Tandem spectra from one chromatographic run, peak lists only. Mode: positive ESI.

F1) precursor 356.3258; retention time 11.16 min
**vs, >70%** 268.016
**s, 30-70%** 338.235,339.204
**m, 10-30%** 267.027,269.035,311.231
**w, <10%** 239.235,240.169,255.198,282.218,318.285,322.295,324.186,328.354

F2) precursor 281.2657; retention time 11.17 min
**vs, >70%** 264.173
**s, 30-70%** 246.158
**m, 10-30%** 263.206
**w, <10%** 245.161

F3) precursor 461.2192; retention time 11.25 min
**vs, >70%** 353.188,405.142
**m, 10-30%** 443.187
**w, <10%** 349.144,354.163,406.042,444.232

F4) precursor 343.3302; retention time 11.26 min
**vs, >70%** 287.067
**s, 30-70%** 283.108
**m, 10-30%** 175.015,227.046
**w, <10%** 174.838,231.076,253.099,257.057,325.210

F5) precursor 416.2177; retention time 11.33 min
**vs, >70%** 315.134
**s, 30-70%** 371.197
**w, <10%** 233.083,234.086,398.203

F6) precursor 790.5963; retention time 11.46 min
**vs, >70%** 773.579
**m, 10-30%** 605.568,772.762
**w, <10%** 233.089,291.168,349.260,407.304,465.300

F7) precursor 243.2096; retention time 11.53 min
**vs, >70%** 173.135,187.086
**s, 30-70%** 159.087,161.115,201.137,215.096
**m, 10-30%** 130.983,135.065,145.149,147.124,149.179,175.095,225.084
**w, <10%** 97.043,109.072,171.082,177.197,226.080

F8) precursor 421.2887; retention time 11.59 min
**vs, >70%** 172.044,276.007,376.103
**m, 10-30%** 135.025,154.985,187.953
**w, <10%** 107.009,124.985,152.985,171.029,304.106,305.208,403.154

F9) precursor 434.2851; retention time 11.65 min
**vs, >70%** 148.003,351.200
**s, 30-70%** 98.984,417.247
**m, 10-30%** 208.069
**w, <10%** 142.022,170.096,208.952,210.184,210.950,227.211,293.256,378.092,400.220

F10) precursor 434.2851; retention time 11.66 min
**vs, >70%** 417.184
**s, 30-70%** 322.913,351.163,434.279
**m, 10-30%** 229.204,320.872,321.876,323.944,416.233
**w, <10%** 147.990,208.160,208.980,210.918,227.159,280.166,324.889,371.139,378.066,399.248,418.205

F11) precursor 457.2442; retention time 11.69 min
**vs, >70%** 439.303
**s, 30-70%** 156.127
**m, 10-30%** 157.093,320.351,411.210,412.240,427.351,440.299,441.456
**w, <10%** 201.224,298.341,335.201,337.228,357.370,359.376,379.186,383.270,394.461,395.442,399.234,401.324,426.446

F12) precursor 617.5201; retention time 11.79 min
**vs, >70%** 600.418
**s, 30-70%** 599.419
**m, 10-30%** 581.457
**w, <10%** 530.203,587.082,608.684

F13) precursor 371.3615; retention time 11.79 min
**vs, >70%** 315.135
**m, 10-30%** 175.015,285.009,355.069
**w, <10%** 111.044,129.054,195.036,231.078,259.072

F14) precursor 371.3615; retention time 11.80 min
**vs, >70%** 315.086,355.019
**m, 10-30%** 259.132
**w, <10%** 128.977,241.102

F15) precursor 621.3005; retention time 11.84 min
**vs, >70%** 361.216
**s, 30-70%** 603.306
**m, 10-30%** 604.473
**w, <10%** 269.179,287.280,585.434

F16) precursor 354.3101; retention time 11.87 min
**vs, >70%** 318.240
**s, 30-70%** 103.075
**w, <10%** 285.009

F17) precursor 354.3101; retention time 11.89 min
**vs, >70%** 318.184
**s, 30-70%** 266.858
**m, 10-30%** 103.025,175.070,291.248,336.322
**w, <10%** 171.180,282.203,296.229,309.222,319.186,337.326,339.075

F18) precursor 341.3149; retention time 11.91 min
**vs, >70%** 296.329,324.284
**s, 30-70%** 251.141
**m, 10-30%** 187.205,261.129,276.167,281.256,306.285,323.234
**w, <10%** 129.096,178.105,191.068,212.236,223.122,243.147,263.118,282.032,293.229,293.897,315.912,325.124,326.156

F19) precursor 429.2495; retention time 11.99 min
**vs, >70%** 98.984
**s, 30-70%** 208.952,359.027
**m, 10-30%** 149.044,341.016

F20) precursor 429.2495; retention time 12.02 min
**vs, >70%** 318.842
**s, 30-70%** 340.971
**m, 10-30%** 208.880,411.263

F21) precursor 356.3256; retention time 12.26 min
**vs, >70%** 311.222
**s, 30-70%** 268.025,269.010,318.175,338.242,339.288
**m, 10-30%** 267.021,297.183,300.096,310.242,321.051,324.271
**w, <10%** 128.005,201.216,203.136,211.186,235.155,273.244,287.109,292.107,293.351,294.041

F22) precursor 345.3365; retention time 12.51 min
**vs, >70%** 313.223
**s, 30-70%** 246.145
**m, 10-30%** 94.889,95.086,105.938,135.118,139.115,146.073,233.083,285.122,298.216,300.736

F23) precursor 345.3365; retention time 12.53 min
**vs, >70%** 246.192
**s, 30-70%** 229.131,300.212,313.211,314.166,327.258
**m, 10-30%** 160.015,208.057,211.096,226.260,230.898,258.326,263.065,268.294,274.155,280.180,282.226,284.275,285.077,287.158,289.286,331.141

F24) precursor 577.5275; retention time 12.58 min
**vs, >70%** 467.202,560.431
**s, 30-70%** 559.321
**m, 10-30%** 218.031,239.167,265.280,542.511,566.606
**w, <10%** 266.334,280.210,297.173,321.052,451.334,468.394,477.208,485.397,503.170,519.404,532.504,533.349,561.373,570.043

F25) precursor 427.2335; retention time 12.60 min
**vs, >70%** 269.165
**m, 10-30%** 128.991,287.286,342.216
**w, <10%** 111.000,409.316

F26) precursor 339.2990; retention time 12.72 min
**vs, >70%** 283.045
**s, 30-70%** 321.367
**m, 10-30%** 109.008,139.113,311.374
**w, <10%** 148.928,324.852

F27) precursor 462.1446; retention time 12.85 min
**vs, >70%** 444.876
**m, 10-30%** 320.155,399.303
**w, <10%** 164.896,294.194,402.131,417.178,445.662

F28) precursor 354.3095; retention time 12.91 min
**vs, >70%** 266.909,337.211
**s, 30-70%** 103.105,175.101,296.283,318.220,336.353
**m, 10-30%** 119.082,281.196,284.168,291.356,292.263,309.228,312.194,319.251
**w, <10%** 122.972,165.104,197.110,200.096,211.067,282.237,294.253

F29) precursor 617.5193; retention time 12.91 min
**vs, >70%** 320.242,581.487
**s, 30-70%** 599.499
**m, 10-30%** 302.232
**w, <10%** 338.253

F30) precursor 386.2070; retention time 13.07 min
**vs, >70%** 368.418,369.203
**s, 30-70%** 313.023
**m, 10-30%** 81.001,199.033,255.161,275.205,328.280,354.334,370.206
**w, <10%** 135.088,197.078,197.997,213.021,216.198,219.119,247.268,259.918,262.001,300.958,302.109,329.991

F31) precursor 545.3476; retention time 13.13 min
**vs, >70%** 527.366
**s, 30-70%** 447.213,526.557
**m, 10-30%** 263.043,315.257,450.312,460.159,482.391,487.364,491.376,500.466,510.313,523.794,528.177,536.363
**w, <10%** 184.056,284.915,301.269,307.173,352.221,485.334,536.981

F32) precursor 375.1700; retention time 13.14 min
**vs, >70%** 263.046,319.108
**m, 10-30%** 375.171

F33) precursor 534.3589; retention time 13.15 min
**vs, >70%** 376.174,377.177,433.240
**s, 30-70%** 432.236,489.302
**m, 10-30%** 375.171
**w, <10%** 488.300

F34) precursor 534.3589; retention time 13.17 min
**vs, >70%** 489.253
**m, 10-30%** 433.221,488.267
**w, <10%** 432.230,489.892

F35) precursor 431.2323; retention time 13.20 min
**vs, >70%** 375.163
**m, 10-30%** 318.916,320.865

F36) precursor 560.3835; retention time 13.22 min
**vs, >70%** 516.296
**s, 30-70%** 515.355
**m, 10-30%** 403.227,404.201
**w, <10%** 321.160,322.188,543.435

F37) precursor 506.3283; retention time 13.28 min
**vs, >70%** 489.405
**m, 10-30%** 387.104,389.109,462.975
**w, <10%** 208.015,209.154,314.069,450.132,461.877,464.056,473.671,488.408

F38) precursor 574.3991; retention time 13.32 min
**vs, >70%** 487.185,529.472
**s, 30-70%** 389.286,516.419,556.366
**m, 10-30%** 387.301,483.398,511.487,515.501
**w, <10%** 336.225,343.167,362.205,403.275,431.495,468.347,484.532,489.207,530.584,538.295,539.410,558.285,562.381

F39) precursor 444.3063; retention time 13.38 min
**vs, >70%** 399.349
**s, 30-70%** 145.062,300.190,356.315,427.329
**m, 10-30%** 265.250,299.258,332.090,344.269,355.383,358.742,381.270,426.420
**w, <10%** 139.007,286.341,311.351,325.326,343.268,354.398,397.320,408.165

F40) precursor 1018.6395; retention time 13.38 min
**vs, >70%** 531.259,532.262
**w, <10%** 130.135,235.052,319.344,341.416,524.214,532.343,539.433,672.723,688.092,698.994,756.968,775.759,836.793,897.591,1002.009

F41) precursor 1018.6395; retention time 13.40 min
**vs, >70%** 531.227,532.248
**w, <10%** 324.020,509.353,533.041,657.447,762.622,775.536,803.486,899.718,907.594,919.251,932.502,933.568,934.542,959.561,962.019,973.527,983.411

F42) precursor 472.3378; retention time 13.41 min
**vs, >70%** 360.146
**s, 30-70%** 359.208
**m, 10-30%** 277.237,278.180,454.741
**w, <10%** 133.046,177.149,236.118,322.374,389.270,399.125,412.298

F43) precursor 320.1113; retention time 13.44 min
**vs, >70%** 264.049
**s, 30-70%** 263.046
**m, 10-30%** 320.112
**w, <10%** 302.247

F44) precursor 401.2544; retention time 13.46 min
**vs, >70%** 301.127
**s, 30-70%** 300.200
**m, 10-30%** 299.151
**w, <10%** 199.119,201.072

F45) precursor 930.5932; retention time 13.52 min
**vs, >70%** 531.260,532.357,894.850
**s, 30-70%** 255.095,613.994,760.109,789.382,843.309,848.527,873.250,883.458,900.898,912.442,913.678,919.369
**m, 10-30%** 615.120,682.516,746.428,815.457,856.184,870.429,904.394

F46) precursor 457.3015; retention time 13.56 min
**vs, >70%** 399.387
**s, 30-70%** 157.081,311.301,401.125,425.342,440.435
**m, 10-30%** 156.132,160.969,210.169,267.083,279.244
**w, <10%** 360.198

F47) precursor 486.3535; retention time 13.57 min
**vs, >70%** 431.221
**s, 30-70%** 399.267
**m, 10-30%** 255.198,329.144,375.189,400.182,445.199,468.350,469.263
**w, <10%** 338.202,423.243,441.345

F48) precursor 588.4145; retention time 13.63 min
**vs, >70%** 553.233,570.411,571.372
**s, 30-70%** 531.322,543.284,588.415
**m, 10-30%** 388.275,487.391,525.411,527.311,528.360,532.316,545.005,569.725
**w, <10%** 365.324,448.301,490.387,547.148,552.413,565.956,579.026,580.283

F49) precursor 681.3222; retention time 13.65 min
**vs, >70%** 194.906
**s, 30-70%** 663.359
**m, 10-30%** 622.658,664.406
**w, <10%** 183.949,385.240,465.201,496.310,523.406,540.413,578.106,582.804,593.235,607.230,609.368,636.018,636.769,659.199,661.416

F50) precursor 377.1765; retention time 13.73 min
**vs, >70%** 321.114
**s, 30-70%** 264.049,265.051,320.112,377.177
**w, <10%** 263.046

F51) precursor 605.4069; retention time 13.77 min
**vs, >70%** 265.243
**s, 30-70%** 547.332,587.436
**m, 10-30%** 137.043,220.947,247.162,267.267,321.325,491.389,588.390
**w, <10%** 135.181,149.054,249.307,271.184,477.172,493.128,518.335,518.977,549.247,559.548,560.286,565.615

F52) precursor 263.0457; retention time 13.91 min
**vs, >70%** 245.158
**m, 10-30%** 161.180,165.181
**w, <10%** 109.854,120.996,133.144,135.153,179.067,189.138,197.184,203.122,246.205

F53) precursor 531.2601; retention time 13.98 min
**vs, >70%** 531.259
**m, 10-30%** 407.242
**w, <10%** 385.220,487.227

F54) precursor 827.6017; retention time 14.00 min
**vs, >70%** 771.264,809.432
**s, 30-70%** 532.285,627.258,742.267,752.389,769.534,783.397,810.718
**m, 10-30%** 235.273,370.364,507.496,531.490,591.697,592.443,727.277,739.515,746.357,758.696,767.308,798.293,800.214

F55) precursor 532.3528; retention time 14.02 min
**vs, >70%** 376.174,432.237
**s, 30-70%** 375.170,488.299
**m, 10-30%** 431.233

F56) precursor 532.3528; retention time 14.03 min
**vs, >70%** 488.316
**m, 10-30%** 432.246,487.312
**w, <10%** 431.224

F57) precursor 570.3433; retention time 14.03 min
**vs, >70%** 184.073
**s, 30-70%** 185.076
**m, 10-30%** 186.077
**w, <10%** 104.107

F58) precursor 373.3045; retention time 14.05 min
**vs, >70%** 187.096,355.194,357.067,373.304
**s, 30-70%** 233.084,287.005
**m, 10-30%** 111.044,227.129,234.185,290.131,317.094,356.176

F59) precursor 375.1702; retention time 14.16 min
**vs, >70%** 319.109
**s, 30-70%** 263.046,375.171

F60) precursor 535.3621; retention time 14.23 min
**vs, >70%** 377.177,378.179
**s, 30-70%** 376.174,434.243
**m, 10-30%** 321.114,433.239
**w, <10%** 320.110,322.116,375.162,490.302

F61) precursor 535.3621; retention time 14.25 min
**vs, >70%** 490.280
**m, 10-30%** 433.279,434.288,489.220
**w, <10%** 491.318,517.259

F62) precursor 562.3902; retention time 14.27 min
**vs, >70%** 545.187
**s, 30-70%** 544.381
**m, 10-30%** 187.012,336.098,362.381,402.077,427.124,480.488,489.276,499.428,505.872,518.430,520.262,526.335,546.313
**w, <10%** 450.135,482.824,517.450,527.451

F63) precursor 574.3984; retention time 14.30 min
**vs, >70%** 389.284
**m, 10-30%** 487.335,529.415,556.467
**w, <10%** 403.286,555.816,557.411

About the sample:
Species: Mus musculus
Mass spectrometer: LTQ Orbitrap Velos
Time: 2 days
Material: brain cortex
Treatment: mock (PBS)
Strain: C57BL/6J
Extract: MPLEx chloroform/methanol, lipid phase
Method: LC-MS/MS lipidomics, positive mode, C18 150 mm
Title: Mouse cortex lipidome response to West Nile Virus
